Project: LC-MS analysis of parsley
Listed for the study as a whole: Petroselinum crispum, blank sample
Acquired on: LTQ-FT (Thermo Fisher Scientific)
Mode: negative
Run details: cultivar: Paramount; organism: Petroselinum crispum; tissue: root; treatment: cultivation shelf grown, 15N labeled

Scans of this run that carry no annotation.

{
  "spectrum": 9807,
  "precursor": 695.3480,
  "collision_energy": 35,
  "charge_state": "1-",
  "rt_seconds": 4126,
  "mass": [375.3295, 397.2297, 421.4647, 479.3709, 481.5079, 551.4395, 591.1249, 623.6570, 631.0455, 637.9990, 643.9821, 646.6575, 649.2386, 651.6647, 657.5919, 659.2654, 677.2794, 693.1212],
  "intensity": [3, 13, 4, 3, 3, 3, 4, 3, 20, 9, 4, 4, 100, 4, 3, 3, 8, 3]
}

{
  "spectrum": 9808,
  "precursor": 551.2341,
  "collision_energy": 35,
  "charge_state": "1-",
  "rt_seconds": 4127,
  "mass": [180.9832, 221.9518, 239.9524, 257.0668, 258.1404, 275.1289, 290.9744, 292.1570, 309.1104, 310.1386, 456.3262, 480.2094, 516.0225],
  "intensity": [4, 7, 2, 5, 6, 7, 3, 4, 100, 63, 15, 3, 4]
}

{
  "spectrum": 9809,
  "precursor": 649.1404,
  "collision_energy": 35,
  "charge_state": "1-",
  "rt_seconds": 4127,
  "mass": [301.2208, 313.3222, 373.2271, 397.3069, 415.2466, 417.2824, 436.7916, 486.9167, 497.3588, 510.8370, 535.0710, 558.6429, 587.8268, 603.1716, 604.4940, 605.4146, 611.3913, 631.3761],
  "intensity": [7, 6, 14, 77, 8, 11, 6, 7, 6, 11, 8, 7, 20, 16, 18, 100, 6, 35]
}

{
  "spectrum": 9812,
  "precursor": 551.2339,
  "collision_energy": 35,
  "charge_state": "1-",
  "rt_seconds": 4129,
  "mass": [257.0385, 275.2014, 291.1793, 309.0975],
  "intensity": [6, 6, 6, 100]
}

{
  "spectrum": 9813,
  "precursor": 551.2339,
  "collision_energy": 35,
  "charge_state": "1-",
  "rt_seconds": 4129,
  "mass": [221.8795, 257.1086, 258.1085, 275.1277, 276.0612, 291.1494, 292.0120, 309.0862, 310.1357, 456.2581, 506.0367, 516.3450, 534.1310],
  "intensity": [4, 7, 4, 6, 2, 4, 3, 100, 70, 6, 3, 5, 4]
}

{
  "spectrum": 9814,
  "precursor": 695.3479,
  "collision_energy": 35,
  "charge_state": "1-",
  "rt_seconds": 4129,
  "mass": [320.9870, 334.1435, 397.1827, 412.9976, 501.1891, 565.5026, 599.3975, 606.3177, 631.1098, 632.6887, 649.1749, 651.2020, 657.2562, 659.3890, 665.0776, 674.8319, 677.3958, 680.3157],
  "intensity": [6, 4, 19, 4, 4, 5, 4, 5, 21, 4, 100, 4, 22, 11, 4, 6, 13, 5]
}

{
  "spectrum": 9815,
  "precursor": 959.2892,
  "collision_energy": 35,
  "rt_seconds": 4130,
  "mass": [467.2767, 563.1429, 587.0526, 595.3008, 607.1811, 639.3029, 655.2487, 665.1902, 673.2484, 683.3800, 699.3712, 716.2049, 717.2784, 829.1876, 849.4045, 881.5623, 915.3914, 941.3282],
  "intensity": [3, 3, 4, 7, 3, 5, 3, 7, 5, 5, 16, 4, 100, 4, 4, 3, 15, 10]
}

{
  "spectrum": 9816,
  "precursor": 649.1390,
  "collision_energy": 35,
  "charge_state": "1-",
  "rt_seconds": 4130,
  "mass": [272.0516, 279.2620, 397.3495, 419.3897, 487.3796, 501.4566, 531.1530, 576.7314, 585.5888, 587.3113, 589.3087, 603.1874, 605.4169, 607.3284, 610.4621, 627.7535, 630.6874, 631.7210],
  "intensity": [6, 4, 18, 8, 8, 3, 3, 10, 7, 5, 3, 16, 100, 6, 5, 13, 15, 14]
}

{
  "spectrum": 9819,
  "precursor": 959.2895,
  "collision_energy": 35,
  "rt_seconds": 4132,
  "mass": [433.0906, 491.2801, 587.3318, 589.2450, 595.1537, 621.2853, 639.3833, 665.2480, 673.2855, 683.1787, 699.2659, 716.1708, 717.3022, 805.3250, 819.4315, 871.4471, 915.3447, 941.0362],
  "intensity": [4, 3, 12, 3, 6, 5, 4, 6, 7, 8, 22, 13, 100, 3, 4, 6, 16, 15]
}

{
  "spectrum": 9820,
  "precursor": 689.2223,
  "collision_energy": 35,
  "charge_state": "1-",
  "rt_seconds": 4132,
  "mass": [325.3695, 365.3140, 400.1186, 446.3072, 543.5124, 560.5601, 575.3102, 605.6678, 626.3083, 627.4548, 630.3627, 643.2956, 644.6929, 645.6675, 655.4348, 657.1017, 670.4006, 671.1998],
  "intensity": [39, 31, 36, 36, 37, 28, 85, 40, 88, 33, 100, 25, 30, 83, 26, 30, 23, 66]
}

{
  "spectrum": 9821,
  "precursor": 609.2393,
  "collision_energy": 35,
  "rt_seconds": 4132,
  "mass": [272.0877, 275.1604, 291.1917, 309.2441, 349.3448, 351.2159, 367.1887, 415.4407, 447.2820, 497.2845, 535.6611, 547.4993, 549.4664, 562.5732, 565.2789, 567.4167, 587.3102, 591.3574],
  "intensity": [18, 28, 19, 100, 22, 46, 21, 17, 20, 29, 19, 21, 43, 22, 37, 16, 16, 63]
}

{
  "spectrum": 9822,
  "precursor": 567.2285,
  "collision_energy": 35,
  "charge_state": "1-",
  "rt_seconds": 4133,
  "mass": [235.0391, 256.9414, 275.2921, 282.0003, 291.2819, 307.1187, 309.0894, 353.3699, 361.3329, 421.4110, 449.3269, 471.0941, 471.9028, 505.5132, 523.3498, 545.5681, 549.1418, 557.7049],
  "intensity": [17, 35, 43, 13, 15, 27, 48, 18, 15, 17, 17, 28, 15, 18, 31, 29, 100, 24]
}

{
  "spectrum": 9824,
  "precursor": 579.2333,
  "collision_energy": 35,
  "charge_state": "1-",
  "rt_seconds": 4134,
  "mass": [303.3018, 317.3478, 321.3918, 359.3436, 377.2668, 387.3388, 389.3345, 391.3503, 407.2040, 461.3066, 473.3429, 475.3505, 491.3443, 516.8414, 517.4732, 519.1976, 535.2847, 561.3988],
  "intensity": [100, 30, 35, 24, 30, 29, 31, 18, 33, 19, 26, 19, 26, 23, 20, 89, 66, 43]
}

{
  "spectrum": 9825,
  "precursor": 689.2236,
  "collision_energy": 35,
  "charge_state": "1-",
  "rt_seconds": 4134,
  "mass": [297.2977, 309.2810, 377.3167, 397.7641, 427.3183, 431.2920, 439.2289, 543.2499, 581.0842, 588.3983, 598.9897, 626.3798, 644.7646, 654.0786, 657.2338, 658.3334, 668.6664, 671.3439],
  "intensity": [49, 22, 33, 27, 24, 39, 32, 21, 100, 48, 22, 32, 68, 22, 36, 38, 83, 31]
}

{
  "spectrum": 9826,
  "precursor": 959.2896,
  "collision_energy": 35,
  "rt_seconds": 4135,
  "mass": [399.2899, 586.9546, 595.4388, 607.3777, 633.5560, 639.2576, 651.5151, 665.1398, 673.3375, 683.2900, 699.1971, 716.1509, 717.3238, 829.2759, 849.6164, 871.3541, 915.3800, 941.2508],
  "intensity": [4, 3, 8, 7, 5, 11, 3, 11, 10, 14, 24, 10, 100, 4, 3, 4, 19, 15]
}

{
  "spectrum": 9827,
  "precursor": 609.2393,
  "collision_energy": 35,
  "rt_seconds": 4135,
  "mass": [180.9979, 275.2034, 291.3076, 298.9701, 309.0653, 317.2120, 350.9119, 357.3711, 366.9651, 415.3495, 435.3729, 487.3122, 489.4061, 513.4405, 545.7354, 549.2701, 565.3853, 591.4851],
  "intensity": [7, 12, 7, 7, 100, 6, 10, 10, 7, 7, 9, 6, 10, 23, 11, 7, 26, 27]
}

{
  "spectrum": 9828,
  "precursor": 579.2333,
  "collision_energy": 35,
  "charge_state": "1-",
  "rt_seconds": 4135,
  "mass": [303.3457, 304.2882, 317.3595, 359.7693, 377.2753, 378.2700, 390.3968, 406.3087, 408.4031, 462.4170, 474.4050, 476.3659, 492.1202, 518.3091, 520.2899, 535.3528, 536.3936, 562.2366],
  "intensity": [51, 73, 17, 18, 16, 22, 21, 26, 36, 19, 24, 15, 23, 24, 100, 35, 64, 34]
}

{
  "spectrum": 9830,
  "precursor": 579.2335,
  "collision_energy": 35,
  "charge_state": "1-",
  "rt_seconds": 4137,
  "mass": [303.3005, 317.3121, 359.3439, 371.2384, 377.2296, 387.2084, 389.4460, 405.3062, 407.2841, 443.3736, 461.3593, 473.3819, 475.2723, 491.3619, 517.2596, 519.2702, 535.2258, 561.1269],
  "intensity": [74, 38, 20, 18, 23, 23, 22, 14, 17, 16, 12, 15, 12, 16, 29, 100, 64, 18]
}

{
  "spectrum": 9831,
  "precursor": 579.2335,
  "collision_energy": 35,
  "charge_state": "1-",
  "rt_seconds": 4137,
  "mass": [303.3508, 304.2593, 318.2686, 321.3768, 377.2025, 378.2557, 387.2771, 389.2190, 407.3091, 419.3185, 473.3707, 517.2629, 518.2276, 520.2342, 535.3430, 536.3683, 561.4226, 562.2617],
  "intensity": [85, 41, 25, 35, 24, 22, 31, 23, 27, 31, 24, 32, 27, 100, 80, 29, 27, 26]
}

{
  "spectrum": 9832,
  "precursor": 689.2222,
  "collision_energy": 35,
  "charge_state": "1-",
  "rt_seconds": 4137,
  "mass": [311.3869, 353.4230, 363.1749, 395.3866, 416.2142, 429.1966, 556.2057, 557.4733, 571.4691, 581.0930, 625.2775, 626.5032, 627.3928, 642.7965, 644.3432, 645.1884, 653.1679, 671.3853],
  "intensity": [66, 60, 33, 45, 44, 31, 35, 34, 31, 100, 46, 48, 35, 90, 49, 30, 74, 73]
}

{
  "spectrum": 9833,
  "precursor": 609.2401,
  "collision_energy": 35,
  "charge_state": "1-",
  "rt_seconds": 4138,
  "mass": [237.0458, 287.0615, 291.1778, 299.0394, 309.1437, 317.1904, 377.3583, 385.3807, 436.4336, 495.1738, 512.6022, 521.3135, 537.5781, 548.7205, 557.3985, 564.9685, 565.6902, 591.0828],
  "intensity": [11, 14, 17, 10, 100, 22, 9, 9, 20, 16, 8, 13, 16, 11, 9, 61, 26, 40]
}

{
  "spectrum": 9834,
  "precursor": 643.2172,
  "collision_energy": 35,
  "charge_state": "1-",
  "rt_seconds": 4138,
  "mass": [217.9684, 233.1426, 257.2240, 282.1836, 297.0544, 327.1284, 341.0610, 363.0356, 370.8793, 385.0969, 403.2038, 461.2870, 479.0531, 491.1899, 523.2314, 547.4366, 608.3832, 620.6500],
  "intensity": [5, 39, 15, 10, 16, 20, 35, 6, 31, 8, 8, 54, 14, 39, 100, 6, 5, 6]
}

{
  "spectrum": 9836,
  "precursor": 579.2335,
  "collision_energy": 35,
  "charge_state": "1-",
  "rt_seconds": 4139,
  "mass": [303.2997, 317.2352, 321.2949, 359.3312, 375.3696, 377.2607, 387.2620, 389.2519, 405.3112, 407.3002, 461.2312, 473.3611, 475.4467, 491.3425, 517.1891, 519.1635, 535.2556, 561.2600],
  "intensity": [100, 32, 21, 12, 11, 22, 18, 29, 16, 24, 21, 19, 10, 10, 33, 75, 51, 20]
}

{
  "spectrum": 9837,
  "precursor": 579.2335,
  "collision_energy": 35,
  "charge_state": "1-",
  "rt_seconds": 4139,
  "mass": [303.2578, 304.3293, 378.2384, 387.3640, 389.3644, 390.3317, 407.2921, 408.3013, 444.4224, 462.4938, 474.4156, 518.3327, 519.8765, 520.5960, 535.2000, 536.2338, 561.3997, 562.3181],
  "intensity": [90, 66, 27, 29, 29, 58, 29, 39, 36, 27, 34, 42, 100, 35, 41, 67, 34, 30]
}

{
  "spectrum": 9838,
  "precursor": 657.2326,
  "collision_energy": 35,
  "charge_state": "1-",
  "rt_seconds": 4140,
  "mass": [232.9594, 353.1057, 371.0925, 461.1993, 491.2441, 505.2383, 519.2718, 537.1313, 621.0688, 625.3369],
  "intensity": [8, 5, 15, 10, 100, 7, 8, 4, 2, 4]
}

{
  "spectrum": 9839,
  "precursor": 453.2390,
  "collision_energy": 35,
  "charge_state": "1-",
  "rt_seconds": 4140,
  "mass": [347.2354, 375.3092, 407.2201, 409.1866, 435.1328],
  "intensity": [12, 18, 100, 3, 4]
}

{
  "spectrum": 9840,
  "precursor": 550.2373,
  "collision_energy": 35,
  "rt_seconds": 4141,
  "mass": [159.9338, 180.2164, 201.9565, 219.9283, 256.1813, 290.2305, 308.1736, 309.9810, 454.3782, 485.1725, 487.2839, 506.3731, 512.1972, 514.1959, 517.4194],
  "intensity": [3, 2, 3, 11, 4, 5, 100, 4, 17, 2, 7, 3, 5, 13, 2]
}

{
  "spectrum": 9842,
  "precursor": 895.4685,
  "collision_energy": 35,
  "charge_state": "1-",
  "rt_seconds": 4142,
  "mass": [523.4753, 595.4152, 701.6206, 745.4066, 831.2276],
  "intensity": [19, 30, 100, 7, 3]
}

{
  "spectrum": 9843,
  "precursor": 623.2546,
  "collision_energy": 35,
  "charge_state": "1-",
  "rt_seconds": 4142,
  "mass": [198.9290, 217.0608, 251.1062, 311.1578, 329.0981, 363.2873, 381.2249, 457.4140, 459.3661, 489.4375, 545.5500, 576.7076, 579.4529, 580.3277, 587.2601, 589.5005, 604.4879, 605.9824],
  "intensity": [8, 8, 11, 7, 13, 15, 100, 7, 11, 9, 14, 16, 69, 7, 11, 14, 10, 8]
}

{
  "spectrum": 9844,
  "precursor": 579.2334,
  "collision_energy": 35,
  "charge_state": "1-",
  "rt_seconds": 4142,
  "mass": [303.2272, 304.2619, 318.3106, 321.1489, 339.1528, 377.2980, 378.1254, 390.3440, 407.4050, 475.1647, 492.5963, 518.1057, 519.0805, 520.2021, 521.0966, 535.8265, 537.1537, 562.2440],
  "intensity": [80, 99, 50, 76, 60, 42, 38, 75, 44, 42, 55, 37, 71, 50, 65, 100, 92, 51]
}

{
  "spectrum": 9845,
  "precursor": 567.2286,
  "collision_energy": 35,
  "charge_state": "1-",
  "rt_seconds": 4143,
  "mass": [257.1749, 275.1559, 308.0610, 309.1157, 349.3483, 375.3761, 379.0055, 449.2635, 453.3062, 455.3635, 469.5399, 479.4504, 516.6313, 521.4204, 523.2073, 531.5756, 545.4872, 549.2762],
  "intensity": [21, 32, 27, 100, 18, 17, 28, 26, 24, 18, 26, 21, 39, 38, 53, 19, 32, 31]
}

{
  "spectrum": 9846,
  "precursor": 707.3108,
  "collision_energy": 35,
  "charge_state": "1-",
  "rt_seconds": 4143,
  "mass": [199.1114, 217.1024, 321.3330, 329.1603, 343.0435, 346.2823, 347.1558, 359.2269, 361.1937, 381.2466, 447.1790, 449.2066, 530.8713, 577.3283, 618.6224, 661.0032, 663.2671, 689.4490],
  "intensity": [3, 8, 4, 21, 3, 13, 100, 22, 3, 6, 3, 4, 5, 14, 5, 10, 3, 6]
}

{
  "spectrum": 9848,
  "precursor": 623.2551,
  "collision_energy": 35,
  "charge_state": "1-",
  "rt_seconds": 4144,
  "mass": [181.0521, 199.0989, 241.0612, 293.3519, 329.1420, 363.2810, 381.1349, 415.2874, 423.2868, 493.1451, 527.4902, 545.3565, 561.3467, 578.6845, 579.3640, 589.4182, 605.2162, 608.2194],
  "intensity": [7, 9, 5, 10, 18, 16, 100, 8, 6, 11, 7, 5, 5, 13, 69, 6, 10, 5]
}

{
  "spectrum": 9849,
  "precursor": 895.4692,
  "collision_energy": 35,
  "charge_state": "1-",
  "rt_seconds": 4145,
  "mass": [523.5237, 595.4312, 701.5608, 745.3365, 851.6085],
  "intensity": [17, 26, 100, 7, 3]
}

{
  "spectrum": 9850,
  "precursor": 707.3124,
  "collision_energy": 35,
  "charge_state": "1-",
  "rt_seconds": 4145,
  "mass": [217.1781, 311.8791, 329.1782, 347.1546, 359.3353, 381.3275, 447.1401, 521.3528, 525.5267, 558.9631, 577.2614, 591.7921, 594.8188, 649.5131, 661.0551, 673.1491, 689.4185, 692.5084],
  "intensity": [15, 3, 22, 100, 30, 8, 3, 2, 2, 3, 15, 3, 3, 3, 4, 5, 9, 5]
}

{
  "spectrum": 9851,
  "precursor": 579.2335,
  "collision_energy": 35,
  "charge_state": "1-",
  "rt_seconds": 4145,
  "mass": [303.2202, 304.3148, 305.1652, 317.3353, 319.1808, 321.1467, 338.3546, 339.1138, 360.2888, 387.2521, 474.2084, 492.5079, 518.3583, 520.2979, 521.2871, 536.5986, 537.3111, 563.1937],
  "intensity": [51, 36, 19, 20, 21, 33, 33, 78, 21, 19, 24, 24, 34, 20, 58, 37, 100, 78]
}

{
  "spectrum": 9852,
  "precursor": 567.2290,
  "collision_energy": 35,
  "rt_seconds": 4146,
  "mass": [184.1333, 275.0411, 304.2762, 306.8700, 309.1640, 325.2892, 357.9821, 389.2380, 423.1780, 460.8123, 505.2641, 522.7439, 523.4470, 530.8392, 531.5364, 535.7814, 547.2599, 549.3610],
  "intensity": [20, 14, 17, 12, 100, 12, 15, 15, 12, 31, 13, 38, 37, 12, 12, 35, 14, 71]
}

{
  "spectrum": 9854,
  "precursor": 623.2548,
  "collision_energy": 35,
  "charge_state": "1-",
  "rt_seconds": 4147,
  "mass": [181.0341, 199.0369, 233.0905, 293.2535, 328.0551, 329.2400, 345.2708, 347.2218, 362.1752, 363.2556, 371.2263, 380.0627, 381.1844, 493.1233, 545.5133, 577.3929, 579.3637, 589.5850],
  "intensity": [4, 9, 7, 8, 4, 6, 3, 5, 4, 15, 4, 10, 100, 8, 7, 4, 34, 6]
}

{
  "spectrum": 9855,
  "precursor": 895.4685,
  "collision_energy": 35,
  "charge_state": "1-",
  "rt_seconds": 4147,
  "mass": [523.5327, 595.4539, 701.6215, 745.3855],
  "intensity": [20, 19, 100, 11]
}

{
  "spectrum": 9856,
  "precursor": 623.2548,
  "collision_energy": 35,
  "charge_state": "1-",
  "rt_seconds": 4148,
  "mass": [181.0469, 199.1422, 233.0749, 293.2615, 311.2208, 329.2967, 330.2557, 363.1917, 381.2135, 382.2675, 415.3162, 493.1754, 546.3790, 579.3036, 580.4568, 589.4084, 590.4119, 605.3770],
  "intensity": [5, 7, 8, 12, 5, 8, 5, 29, 100, 14, 4, 5, 6, 23, 24, 9, 4, 5]
}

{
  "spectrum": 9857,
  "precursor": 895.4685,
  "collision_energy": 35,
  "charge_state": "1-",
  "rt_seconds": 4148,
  "mass": [523.4688, 524.5725, 595.3705, 596.5051, 701.5975, 702.6154, 745.2748, 746.4493],
  "intensity": [18, 7, 26, 14, 100, 61, 6, 4]
}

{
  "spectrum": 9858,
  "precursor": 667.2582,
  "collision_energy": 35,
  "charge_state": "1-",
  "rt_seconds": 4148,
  "mass": [257.0785, 291.1550, 309.0933, 337.1635, 355.0363, 365.4363, 389.1502, 407.2312, 425.2033, 493.1431, 521.5348, 571.2361, 577.0514, 605.4255, 613.5497, 620.9571, 623.5646, 649.1802],
  "intensity": [15, 6, 6, 7, 9, 6, 27, 100, 29, 5, 9, 8, 5, 13, 7, 9, 11, 79]
}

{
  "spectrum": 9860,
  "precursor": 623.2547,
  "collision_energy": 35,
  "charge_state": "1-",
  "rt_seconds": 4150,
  "mass": [180.9572, 198.9518, 233.1010, 234.0533, 251.0644, 293.2841, 329.2794, 347.1569, 363.2630, 364.1927, 381.0848, 382.2233, 449.1567, 493.3234, 579.3527, 580.4487, 590.3960, 606.5301],
  "intensity": [5, 6, 11, 4, 6, 13, 18, 7, 23, 6, 100, 20, 5, 9, 42, 20, 5, 5]
}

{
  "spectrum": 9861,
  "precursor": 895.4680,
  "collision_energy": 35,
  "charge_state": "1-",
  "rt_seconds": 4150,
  "mass": [523.4980, 524.3910, 595.3769, 596.4601, 701.5460, 702.5331, 745.5108, 746.4946],
  "intensity": [23, 13, 28, 16, 100, 84, 8, 6]
}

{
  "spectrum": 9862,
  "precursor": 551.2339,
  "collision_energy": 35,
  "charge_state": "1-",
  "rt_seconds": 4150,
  "mass": [219.9626, 257.0823, 275.2948, 291.1654, 309.0777, 403.4178, 487.2468, 488.3569, 507.4626, 533.1407],
  "intensity": [4, 7, 4, 6, 100, 3, 8, 10, 2, 4]
}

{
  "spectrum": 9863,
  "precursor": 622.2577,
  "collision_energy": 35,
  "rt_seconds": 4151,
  "mass": [198.1035, 233.1619, 283.8378, 327.8638, 380.1295, 404.3812, 463.3607, 464.2213, 526.4794, 533.4243, 575.6338, 576.5161, 578.4077, 579.4073, 585.7188, 604.2391, 608.1046, 615.5297],
  "intensity": [27, 15, 10, 41, 100, 16, 13, 14, 24, 12, 65, 12, 76, 19, 27, 24, 27, 43]
}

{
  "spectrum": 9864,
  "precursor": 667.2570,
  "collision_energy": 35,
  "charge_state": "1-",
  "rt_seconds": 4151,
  "mass": [291.0969, 309.2388, 337.0873, 355.1275, 365.2212, 366.8359, 373.1364, 389.1328, 407.1768, 425.1956, 444.4131, 517.3141, 521.6982, 575.1680, 605.6362, 623.3599, 647.3502, 649.3004],
  "intensity": [8, 4, 4, 8, 5, 5, 8, 32, 94, 8, 4, 5, 8, 5, 10, 4, 13, 100]
}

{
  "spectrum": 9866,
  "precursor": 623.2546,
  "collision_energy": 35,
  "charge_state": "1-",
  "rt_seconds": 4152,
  "mass": [180.9900, 198.9647, 232.9566, 247.2690, 251.1114, 293.1948, 329.1507, 347.1718, 363.1592, 364.1165, 381.1559, 382.2443, 493.3201, 494.3972, 545.3692, 579.2956, 580.3917, 589.4244],
  "intensity": [6, 9, 8, 4, 4, 11, 9, 7, 26, 4, 100, 25, 8, 5, 3, 27, 20, 4]
}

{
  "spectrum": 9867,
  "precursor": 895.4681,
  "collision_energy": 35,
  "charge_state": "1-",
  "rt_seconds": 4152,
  "mass": [523.4709, 524.5057, 595.3811, 596.5081, 701.5427, 702.5526, 745.4636, 746.5690],
  "intensity": [20, 9, 23, 10, 100, 56, 10, 3]
}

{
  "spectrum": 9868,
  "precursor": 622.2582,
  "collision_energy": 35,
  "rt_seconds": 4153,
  "mass": [293.3253, 328.3468, 362.2128, 380.1899, 388.3978, 396.2639, 437.5299, 448.2271, 482.2815, 525.2981, 530.2495, 534.9733, 575.8510, 576.7261, 578.4705, 603.5513, 604.4991, 612.9397],
  "intensity": [15, 16, 14, 100, 15, 12, 12, 16, 11, 9, 11, 15, 44, 16, 64, 12, 13, 7]
}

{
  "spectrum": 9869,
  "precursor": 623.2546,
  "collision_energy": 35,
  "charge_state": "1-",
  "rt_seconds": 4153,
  "mass": [233.1121, 329.1599, 339.1901, 341.2488, 347.2764, 363.0717, 364.1114, 367.1393, 381.1160, 382.1543, 383.2265, 459.2785, 461.2162, 494.1812, 505.1747, 579.7501, 580.4861, 581.5173],
  "intensity": [8, 6, 22, 80, 6, 10, 7, 84, 42, 43, 8, 53, 100, 6, 60, 7, 27, 7]
}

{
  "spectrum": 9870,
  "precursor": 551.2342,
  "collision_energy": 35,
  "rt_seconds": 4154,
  "mass": [213.1778, 239.0482, 257.1685, 275.0214, 291.1594, 308.1786, 309.1027, 399.4100, 403.3649, 433.1081, 454.3237, 455.3570, 465.8398, 487.3347, 488.3657, 489.5468, 531.1022, 532.7162],
  "intensity": [4, 2, 6, 5, 5, 4, 100, 3, 3, 3, 3, 8, 4, 16, 15, 3, 4, 4]
}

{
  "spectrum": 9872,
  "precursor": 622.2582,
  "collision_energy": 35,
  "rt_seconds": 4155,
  "mass": [198.1480, 295.1467, 365.4243, 371.2349, 380.1416, 396.2426, 423.4150, 469.3365, 481.6896, 543.3160, 563.2914, 564.3541, 575.5404, 576.8019, 578.5436, 604.3733, 607.3795, 608.3633],
  "intensity": [18, 33, 28, 22, 79, 32, 21, 51, 21, 32, 33, 23, 92, 39, 100, 68, 35, 17]
}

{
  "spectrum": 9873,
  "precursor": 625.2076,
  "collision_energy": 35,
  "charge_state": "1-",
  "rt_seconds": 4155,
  "mass": [180.9500, 233.1015, 294.3251, 339.1727, 341.2426, 363.2219, 364.2158, 367.2006, 381.1519, 382.1849, 383.2224, 446.3734, 459.2334, 460.5449, 461.3246, 505.2769, 580.4330, 581.3830],
  "intensity": [8, 6, 7, 25, 100, 19, 8, 91, 65, 53, 13, 6, 53, 9, 98, 75, 47, 7]
}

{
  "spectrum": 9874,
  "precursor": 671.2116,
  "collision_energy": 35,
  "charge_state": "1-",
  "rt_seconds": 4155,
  "mass": [271.0885, 309.0947, 355.0126, 549.3063, 550.8738, 555.3976, 567.4243, 583.1296, 611.1669, 621.4336, 623.0757, 626.3622, 627.4466, 639.4208, 641.4261, 649.5337, 653.1816, 663.0781],
  "intensity": [23, 15, 13, 12, 27, 17, 16, 33, 78, 39, 29, 25, 50, 38, 21, 51, 100, 16]
}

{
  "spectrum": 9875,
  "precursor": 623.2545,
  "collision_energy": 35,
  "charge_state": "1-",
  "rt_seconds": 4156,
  "mass": [181.0827, 199.0836, 329.0822, 339.2030, 341.2523, 363.1380, 364.2316, 365.2994, 367.2547, 381.2302, 382.2820, 383.2057, 385.1425, 459.2012, 461.3160, 505.2164, 580.3924, 581.2984],
  "intensity": [6, 6, 8, 27, 100, 8, 7, 6, 91, 37, 28, 15, 5, 50, 96, 70, 27, 17]
}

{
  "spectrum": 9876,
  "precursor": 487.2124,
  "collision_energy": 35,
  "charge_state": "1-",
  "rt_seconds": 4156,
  "mass": [181.0553, 249.2527, 277.1965, 285.2045, 289.1567, 293.1541, 305.2990, 381.3535, 399.2722, 425.2307, 442.6659, 443.3481, 469.4454],
  "intensity": [10, 22, 5, 3, 2, 2, 3, 3, 5, 3, 17, 100, 2]
}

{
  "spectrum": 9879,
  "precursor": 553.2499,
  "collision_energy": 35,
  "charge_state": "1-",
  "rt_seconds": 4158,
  "mass": [181.0716, 213.1228, 257.1519, 275.2164, 291.0083, 308.2491, 309.2009, 457.3775, 521.1473, 535.3156],
  "intensity": [6, 3, 19, 13, 18, 6, 100, 3, 7, 6]
}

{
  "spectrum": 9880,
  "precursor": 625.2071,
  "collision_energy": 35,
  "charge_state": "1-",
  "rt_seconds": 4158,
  "mass": [199.0461, 294.2211, 339.1501, 341.2745, 363.1329, 364.1095, 367.2047, 381.2295, 382.2023, 383.2020, 450.4094, 459.2508, 461.2723, 494.0561, 505.2592, 546.4476, 580.3865, 581.5085],
  "intensity": [7, 6, 24, 95, 9, 7, 77, 48, 39, 10, 6, 49, 100, 8, 54, 6, 36, 9]
}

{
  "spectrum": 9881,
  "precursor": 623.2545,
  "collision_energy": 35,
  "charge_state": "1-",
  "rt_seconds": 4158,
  "mass": [329.2612, 330.2177, 339.1826, 341.1598, 363.1669, 364.1064, 367.2160, 381.1361, 382.1607, 383.1680, 385.1663, 446.2665, 459.1914, 461.1988, 505.2868, 579.4246, 580.3848, 581.3565],
  "intensity": [7, 6, 20, 93, 10, 13, 83, 49, 42, 12, 6, 6, 50, 100, 77, 8, 33, 8]
}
